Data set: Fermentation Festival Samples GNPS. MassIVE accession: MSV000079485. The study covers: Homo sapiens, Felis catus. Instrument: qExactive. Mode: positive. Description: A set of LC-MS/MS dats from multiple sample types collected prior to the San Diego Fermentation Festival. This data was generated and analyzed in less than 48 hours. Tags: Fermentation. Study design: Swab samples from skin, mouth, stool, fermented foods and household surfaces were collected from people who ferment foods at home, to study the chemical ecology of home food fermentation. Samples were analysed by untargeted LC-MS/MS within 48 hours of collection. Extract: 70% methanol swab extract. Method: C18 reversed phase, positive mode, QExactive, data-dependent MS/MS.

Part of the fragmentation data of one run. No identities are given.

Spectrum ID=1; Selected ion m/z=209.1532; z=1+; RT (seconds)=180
M/Z	Rel. Int.
107.086	58
109.101	59
111.044	100
111.081	65
119.086	32
121.065	35
121.101	39
131.085	26
133.101	49
135.117	65
145.101	46
149.060	49
149.096	23
151.111	29
153.091	70
153.127	55
163.111	75
173.132	23
177.054	27
181.122	32
191.106	46
209.153	31
$$$$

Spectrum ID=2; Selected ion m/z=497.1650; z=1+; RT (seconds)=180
M/Z	Rel. Int.
109.029	3
111.044	1
125.060	3
127.039	1
151.039	100
153.054	5
169.049	13
185.081	14
247.096	1
253.071	1
275.091	3
295.081	8
$$$$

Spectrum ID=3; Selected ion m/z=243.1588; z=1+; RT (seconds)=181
M/Z	Rel. Int.
105.070	22
107.086	40
109.065	38
109.101	38
111.080	39
123.080	28
123.117	100
125.096	19
127.075	21
133.101	94
135.080	20
137.132	22
139.075	30
139.111	44
151.111	27
161.096	25
165.127	57
173.132	39
179.142	25
197.012	21
207.138	52
225.148	34
$$$$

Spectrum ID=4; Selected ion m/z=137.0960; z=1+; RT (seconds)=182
M/Z	Rel. Int.
107.086	4
109.065	12
109.101	52
117.070	2
119.086	33
122.036	1
137.096	100
$$$$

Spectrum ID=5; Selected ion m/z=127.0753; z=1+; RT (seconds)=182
M/Z	Rel. Int.
109.065	55
109.101	93
116.966	4
127.075	100
$$$$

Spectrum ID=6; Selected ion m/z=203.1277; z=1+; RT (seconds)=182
M/Z	Rel. Int.
101.060	2
105.070	3
107.049	2
111.117	10
119.085	6
121.101	74
131.086	7
133.101	2
138.986	8
139.112	100
143.086	2
147.116	3
149.096	8
157.101	2
157.122	3
161.096	2
175.075	11
175.112	3
185.097	3
185.117	10
185.132	4
203.127	32
$$$$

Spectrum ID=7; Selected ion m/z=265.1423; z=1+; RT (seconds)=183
M/Z	Rel. Int.
105.070	24
109.065	19
111.044	23
119.085	28
121.065	19
121.101	23
123.080	20
131.086	24
145.101	20
147.080	21
159.080	17
159.116	26
161.096	26
165.091	36
175.075	28
187.111	26
189.091	19
193.086	47
205.122	25
229.122	19
247.132	34
265.142	100
$$$$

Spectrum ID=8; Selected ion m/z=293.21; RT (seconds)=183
M/Z	Rel. Int.
105.070	32
107.086	66
109.065	39
109.101	66
119.086	42
121.101	24
123.081	100
125.096	64
127.112	34
133.101	44
135.080	47
135.117	39
145.101	28
147.117	70
149.096	51
151.111	41
153.091	44
155.106	25
159.117	32
165.091	26
165.127	36
275.200	37
$$$$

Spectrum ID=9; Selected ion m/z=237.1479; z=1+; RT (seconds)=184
M/Z	Rel. Int.
107.086	21
109.065	29
109.101	20
111.044	22
121.065	21
121.101	26
123.081	24
127.112	19
133.101	19
137.059	18
139.075	90
149.096	26
151.075	76
152.047	29
159.117	28
173.132	23
177.091	20
191.143	22
201.127	23
219.101	18
219.137	82
237.147	100
$$$$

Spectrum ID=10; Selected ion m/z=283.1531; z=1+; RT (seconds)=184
M/Z	Rel. Int.
107.049	60
107.086	20
109.065	17
109.101	14
119.086	16
121.101	17
123.081	13
135.117	22
137.096	15
145.101	15
149.023	84
149.096	14
155.106	14
163.111	52
205.122	16
207.065	38
223.133	18
227.127	28
247.132	23
265.053	16
265.142	42
283.151	100
$$$$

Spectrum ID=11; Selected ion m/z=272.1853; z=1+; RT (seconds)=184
M/Z	Rel. Int.
100.076	6
105.034	6
107.086	5
109.102	5
119.086	4
127.075	40
127.112	4
139.075	35
148.120	4
149.060	97
149.096	4
151.075	12
173.132	3
191.142	4
212.081	3
214.144	4
219.137	30
227.934	3
236.163	4
237.148	100
254.175	31
272.185	13
$$$$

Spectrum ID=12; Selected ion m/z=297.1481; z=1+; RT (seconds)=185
M/Z	Rel. Int.
105.070	8
107.049	50
109.065	7
111.081	4
125.096	5
131.049	20
132.057	10
133.065	100
135.044	4
135.080	5
137.060	6
147.080	5
159.080	4
161.096	6
199.075	11
211.075	67
213.090	4
223.075	5
225.091	36
237.091	24
241.085	15
279.137	36
$$$$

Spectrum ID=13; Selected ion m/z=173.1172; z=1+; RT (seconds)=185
M/Z	Rel. Int.
101.060	10
105.034	3
105.070	8
109.065	3
109.101	100
111.080	2
113.060	20
113.096	80
117.070	4
119.086	49
122.019	17
127.075	4
127.112	10
131.085	35
132.003	17
137.096	79
143.086	3
145.101	20
148.976	2
150.014	42
155.106	62
158.109	5
$$$$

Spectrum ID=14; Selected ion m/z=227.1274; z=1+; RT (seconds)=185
M/Z	Rel. Int.
105.070	7
107.086	27
109.101	21
111.080	7
119.086	11
121.101	21
123.081	14
125.096	13
127.075	30
133.101	11
135.081	7
135.117	57
145.101	28
151.112	13
163.111	100
167.070	8
167.106	7
181.122	23
191.143	8
209.117	16
209.153	9
227.127	77
$$$$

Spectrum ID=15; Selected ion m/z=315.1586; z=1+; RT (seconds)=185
M/Z	Rel. Int.
105.070	6
107.049	100
107.086	3
109.065	5
109.102	3
111.081	3
121.065	4
123.044	3
125.096	5
131.049	4
133.065	72
135.081	1
149.060	8
189.113	2
191.106	3
199.075	3
211.075	25
225.091	14
237.091	14
241.085	3
279.137	33
283.096	1
$$$$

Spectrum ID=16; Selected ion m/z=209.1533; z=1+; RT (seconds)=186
M/Z	Rel. Int.
107.086	52
109.065	23
109.101	33
111.081	34
119.086	26
121.065	35
121.101	35
127.075	27
133.101	57
135.080	22
135.117	48
139.112	25
145.101	36
149.059	43
149.132	21
151.111	41
153.091	100
163.111	40
173.132	29
177.054	28
191.143	24
209.153	32
$$$$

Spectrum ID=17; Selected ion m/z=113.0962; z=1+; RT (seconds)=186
M/Z	Rel. Int.
104.078	5
113.096	100
$$$$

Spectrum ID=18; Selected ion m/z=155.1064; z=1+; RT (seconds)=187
M/Z	Rel. Int.
101.060	8
107.086	2
109.065	4
109.101	100
111.081	3
113.060	14
113.096	2
113.964	18
119.086	25
127.112	20
131.974	4
137.096	39
155.106	27
$$$$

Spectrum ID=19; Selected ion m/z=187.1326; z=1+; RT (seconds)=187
M/Z	Rel. Int.
105.070	6
107.086	6
109.101	10
111.081	7
123.081	1
123.117	100
127.075	2
127.111	1
133.101	35
141.127	7
145.065	2
145.101	1
151.111	8
169.122	6
187.132	23
$$$$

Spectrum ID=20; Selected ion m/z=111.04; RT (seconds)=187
M/Z	Rel. Int.
111.044	59
111.081	100
$$$$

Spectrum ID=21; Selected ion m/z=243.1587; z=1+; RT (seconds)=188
M/Z	Rel. Int.
105.070	15
107.086	35
109.065	38
109.101	25
119.086	14
121.101	20
123.080	19
123.117	35
125.096	12
131.085	12
133.101	100
135.080	21
139.112	46
151.112	18
161.096	20
163.148	15
165.127	23
173.132	54
179.106	16
191.143	30
207.138	13
209.153	30
$$$$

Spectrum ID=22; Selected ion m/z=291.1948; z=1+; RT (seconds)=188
M/Z	Rel. Int.
105.070	22
107.085	22
109.065	21
109.101	22
119.086	27
121.101	19
123.081	20
133.101	38
135.080	50
137.096	49
145.101	46
147.117	100
149.096	27
163.111	28
173.132	19
205.122	22
215.143	41
233.153	19
255.174	19
268.072	17
273.184	43
291.193	30
$$$$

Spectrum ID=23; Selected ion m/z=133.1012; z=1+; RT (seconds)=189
M/Z	Rel. Int.
105.070	100
131.086	7
133.101	97
$$$$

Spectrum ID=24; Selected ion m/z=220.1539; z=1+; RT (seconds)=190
M/Z	Rel. Int.
111.117	3
121.101	27
139.111	52
185.117	16
196.902	3
196.940	23
203.127	100
205.158	19
$$$$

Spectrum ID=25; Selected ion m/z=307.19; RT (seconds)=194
M/Z	Rel. Int.
107.086	15
109.065	15
119.086	11
121.101	12
123.081	20
125.096	10
133.101	12
135.080	19
137.096	12
145.101	10
147.080	11
149.096	12
161.096	13
163.111	13
181.049	12
191.106	11
201.090	14
243.175	11
247.131	15
271.168	17
289.179	25
307.188	100
$$$$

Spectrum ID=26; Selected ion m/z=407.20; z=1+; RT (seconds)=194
M/Z	Rel. Int.
107.085	1
109.065	1
123.042	2
125.096	1
133.085	2
149.095	2
150.098	2
167.067	1
205.083	1
207.098	2
225.108	2
233.114	4
251.125	63
253.054	1
265.140	4
291.155	3
293.135	10
307.149	1
309.167	3
389.191	13
389.232	1
407.200	100
$$$$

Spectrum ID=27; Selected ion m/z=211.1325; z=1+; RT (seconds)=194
M/Z	Rel. Int.
101.060	9
105.034	57
105.070	19
107.086	16
109.065	12
113.060	15
119.086	15
123.117	12
125.096	12
133.101	27
147.117	23
149.060	100
151.111	11
153.091	22
157.101	10
165.128	13
169.123	9
175.112	17
175.148	8
193.122	23
200.918	8
211.131	14
$$$$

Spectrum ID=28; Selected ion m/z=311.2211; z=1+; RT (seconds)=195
M/Z	Rel. Int.
105.070	50
107.086	100
109.101	38
119.086	34
121.101	29
123.081	73
125.096	99
127.075	32
127.112	94
133.101	38
147.117	37
149.096	40
151.112	32
155.106	58
165.127	52
175.148	67
189.127	65
193.158	77
211.168	33
225.112	36
275.200	61
293.211	42
$$$$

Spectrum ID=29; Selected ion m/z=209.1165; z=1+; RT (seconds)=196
M/Z	Rel. Int.
105.070	15
106.042	11
107.049	19
107.086	58
109.065	10
117.070	20
119.086	23
121.065	28
121.101	30
123.080	11
125.060	15
133.101	15
135.080	12
135.117	100
145.101	71
149.059	21
149.096	9
151.112	13
153.091	11
163.111	90
177.054	15
209.117	11
$$$$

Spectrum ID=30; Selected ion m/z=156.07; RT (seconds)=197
M/Z	Rel. Int.
100.048	7
100.084	22
101.060	2
102.063	7
104.930	2
108.089	3
109.101	14
110.068	4
110.105	100
112.084	2
113.060	4
113.964	7
114.063	9
114.100	3
114.966	3
119.036	2
120.089	29
124.046	2
128.115	29
131.974	2
133.052	7
138.099	45
$$$$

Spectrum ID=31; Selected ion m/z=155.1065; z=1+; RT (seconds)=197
M/Z	Rel. Int.
101.060	12
109.101	100
111.081	3
113.060	18
113.096	3
113.964	28
119.086	33
127.112	34
137.096	37
155.107	31
$$$$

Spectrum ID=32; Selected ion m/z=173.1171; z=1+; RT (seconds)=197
M/Z	Rel. Int.
101.060	11
105.987	1
109.101	59
111.044	2
113.060	11
113.097	2
117.070	3
119.086	39
122.020	15
127.112	12
131.086	13
131.929	2
132.003	13
137.096	43
145.065	3
145.101	9
150.014	39
150.808	2
155.106	100
158.109	2
$$$$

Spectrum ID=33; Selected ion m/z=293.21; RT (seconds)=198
M/Z	Rel. Int.
105.070	55
107.086	100
109.101	32
119.086	39
121.101	31
123.080	66
125.096	64
127.112	94
133.101	35
135.117	35
137.096	35
147.116	40
149.096	42
151.111	44
155.106	38
163.111	33
165.127	32
175.148	58
189.127	56
193.158	52
275.200	48
293.210	36
$$$$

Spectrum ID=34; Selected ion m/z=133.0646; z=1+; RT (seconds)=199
M/Z	Rel. Int.
103.054	3
105.034	1
105.070	76
115.054	3
131.085	2
133.065	100
$$$$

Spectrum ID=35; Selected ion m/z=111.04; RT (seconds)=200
M/Z	Rel. Int.
111.044	62
111.081	100
$$$$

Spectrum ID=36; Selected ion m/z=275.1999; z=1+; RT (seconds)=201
M/Z	Rel. Int.
105.070	16
107.086	17
109.101	12
119.086	22
121.101	14
123.080	17
125.096	13
131.085	13
133.101	23
135.080	8
145.101	19
147.117	30
157.101	14
159.116	19
161.096	8
171.117	12
173.132	11
177.127	14
189.127	100
217.158	16
257.190	20
275.199	58
$$$$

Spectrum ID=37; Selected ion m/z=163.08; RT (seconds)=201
M/Z	Rel. Int.
105.034	100
116.966	6
139.982	43
145.065	1
$$$$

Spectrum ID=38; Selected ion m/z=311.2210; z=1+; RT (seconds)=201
M/Z	Rel. Int.
105.070	48
107.086	92
109.101	37
119.086	25
123.080	47
125.096	83
127.075	21
127.112	79
133.101	31
135.117	25
137.096	21
147.117	31
149.096	28
151.111	24
155.106	53
165.127	38
175.148	78
189.127	61
193.158	100
211.169	42
275.200	40
293.210	30
$$$$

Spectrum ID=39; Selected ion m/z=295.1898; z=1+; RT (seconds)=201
M/Z	Rel. Int.
121.065	5
121.101	11
123.080	6
125.060	25
127.112	21
131.049	8
132.057	5
135.117	5
149.096	4
155.106	9
163.111	16
173.096	4
179.106	5
181.122	16
191.106	21
197.117	5
209.117	100
211.075	8
237.090	6
253.122	8
277.179	6
295.187	6
$$$$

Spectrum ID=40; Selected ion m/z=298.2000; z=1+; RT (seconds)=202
M/Z	Rel. Int.
107.050	4
108.081	2
109.065	29
109.102	4
126.091	10
127.075	8
133.065	3
134.068	2
140.107	2
154.122	16
172.133	33
180.138	5
181.086	2
198.148	8
222.149	11
238.094	3
240.159	7
252.160	4
262.181	4
263.163	7
280.190	19
298.202	100
$$$$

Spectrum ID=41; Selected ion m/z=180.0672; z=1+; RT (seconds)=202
M/Z	Rel. Int.
105.034	100
106.037	5
115.007	4
133.017	31
134.104	3
138.986	2
139.983	2
151.028	9
156.997	3
157.018	3
162.100	3
174.985	18
180.065	3
$$$$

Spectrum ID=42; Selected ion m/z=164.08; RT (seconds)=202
M/Z	Rel. Int.
105.034	43
106.037	100
116.966	5
117.966	6
139.982	10
140.982	31
164.079	56
$$$$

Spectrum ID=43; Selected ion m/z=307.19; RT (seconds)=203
M/Z	Rel. Int.
105.070	5
107.086	6
109.065	6
119.086	6
123.080	8
125.060	7
127.039	4
133.101	5
135.080	6
137.060	5
137.096	5
145.101	5
147.117	4
149.096	9
151.075	5
163.111	7
165.091	4
173.096	4
271.134	4
271.169	6
289.179	15
307.187	100
$$$$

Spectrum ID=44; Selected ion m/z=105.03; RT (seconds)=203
M/Z	Rel. Int.
103.055	1
105.034	100
$$$$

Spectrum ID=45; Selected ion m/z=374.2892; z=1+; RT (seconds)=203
M/Z	Rel. Int.
105.070	8
107.085	30
109.102	10
123.080	21
125.096	50
127.075	9
127.112	31
133.101	8
151.111	16
153.091	17
155.106	50
169.122	35
175.148	22
189.127	17
193.159	68
211.169	100
257.190	18
260.185	8
275.200	44
293.211	60
303.195	8
311.221	23
$$$$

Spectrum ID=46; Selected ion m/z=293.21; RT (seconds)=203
M/Z	Rel. Int.
105.070	55
107.086	90
109.102	32
119.086	35
121.101	28
123.080	77
125.096	64
127.112	100
133.101	41
135.080	29
135.117	36
147.117	35
149.096	51
151.112	41
155.106	52
163.111	30
165.127	35
175.148	60
189.127	65
193.158	49
275.200	46
293.210	32
$$$$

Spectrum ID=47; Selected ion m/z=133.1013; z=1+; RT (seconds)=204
M/Z	Rel. Int.
103.055	1
105.070	100
115.054	1
131.085	5
133.101	100
$$$$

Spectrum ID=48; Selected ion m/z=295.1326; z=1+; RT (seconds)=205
M/Z	Rel. Int.
103.055	16
107.049	9
107.086	9
121.065	8
121.101	15
123.080	7
125.060	21
127.112	19
131.049	94
132.057	67
135.116	8
155.106	8
163.111	14
181.122	12
191.106	16
199.075	31
209.117	80
211.075	100
237.091	63
241.085	10
253.086	34
253.122	96
$$$$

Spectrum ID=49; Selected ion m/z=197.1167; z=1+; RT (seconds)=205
M/Z	Rel. Int.
105.070	49
107.086	41
109.065	18
109.101	100
111.044	11
113.059	6
119.086	15
121.101	5
123.117	23
133.101	95
137.060	12
137.096	15
151.111	27
155.106	6
155.143	14
161.096	6
163.040	35
172.046	28
177.056	7
179.106	22
185.054	5
197.117	18
$$$$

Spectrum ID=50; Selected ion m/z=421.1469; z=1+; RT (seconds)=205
M/Z	Rel. Int.
107.086	1
109.065	1
109.101	1
111.081	1
119.086	1
123.042	1
125.096	2
133.101	1
135.080	1
137.059	1
141.090	1
165.089	1
179.107	1
229.067	1
305.133	1
317.170	1
375.069	1
403.207	1
403.251	1
421.146	100
$$$$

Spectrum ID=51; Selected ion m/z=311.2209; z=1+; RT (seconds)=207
M/Z	Rel. Int.
107.086	18
109.101	12
111.081	8
119.085	8
121.101	7
123.080	15
125.060	9
125.096	100
127.075	8
127.112	15
147.117	7
149.060	12
149.096	9
151.111	9
153.091	7
155.106	12
163.111	8
181.122	10
189.127	11
211.075	17
275.200	17
293.210	8
$$$$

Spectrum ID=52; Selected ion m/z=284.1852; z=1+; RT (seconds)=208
M/Z	Rel. Int.
105.034	35
163.075	100
168.110	3
192.964	6
205.939	3
220.143	3
229.938	4
243.058	4
244.063	5
249.149	5
266.179	3
$$$$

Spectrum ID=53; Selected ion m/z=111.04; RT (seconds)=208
M/Z	Rel. Int.
111.044	72
111.081	100
$$$$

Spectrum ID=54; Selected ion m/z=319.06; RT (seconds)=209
M/Z	Rel. Int.
105.034	11
202.981	3
220.992	19
243.013	18
261.023	100
275.038	2
301.055	3
$$$$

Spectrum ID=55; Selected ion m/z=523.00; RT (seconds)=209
M/Z	Rel. Int.
102.068	48
124.081	17
133.086	100
153.090	5
168.106	6
177.112	24
183.101	5
203.906	5
251.126	5
267.121	6
372.409	7
$$$$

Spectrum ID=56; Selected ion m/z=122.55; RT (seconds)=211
M/Z	Rel. Int.
100.025	12
105.034	100
105.045	13
105.070	4
116.966	41
117.966	28
118.035	3
$$$$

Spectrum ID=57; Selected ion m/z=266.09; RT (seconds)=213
M/Z	Rel. Int.
105.034	100
130.979	17
146.974	1
148.989	8
150.984	13
163.075	34
182.974	14
187.004	1
191.015	3
194.974	3
197.013	1
200.984	7
205.016	3
207.031	3
209.026	6
212.984	10
226.045	1
235.005	30
235.029	1
243.059	3
253.015	52
254.018	2
$$$$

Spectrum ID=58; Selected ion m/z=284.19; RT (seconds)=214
M/Z	Rel. Int.
105.034	36
106.037	14
137.171	3
163.075	100
204.033	3
244.064	20
261.022	4
$$$$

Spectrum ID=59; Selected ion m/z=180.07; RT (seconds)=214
M/Z	Rel. Int.
105.034	100
106.037	4
112.991	4
115.007	6
131.001	3
133.017	16
149.012	1
151.028	6
157.051	1
171.033	1
173.048	8
$$$$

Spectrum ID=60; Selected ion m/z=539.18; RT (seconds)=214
M/Z	Rel. Int.
105.034	29
125.096	3
163.075	65
187.147	2
197.028	8
202.981	2
211.044	2
215.039	2
220.992	9
243.014	6
255.071	19
260.026	2
261.023	100
261.109	5
273.148	1
275.038	10
288.956	1
295.101	5
301.054	30
313.108	1
319.065	30
325.206	1
$$$$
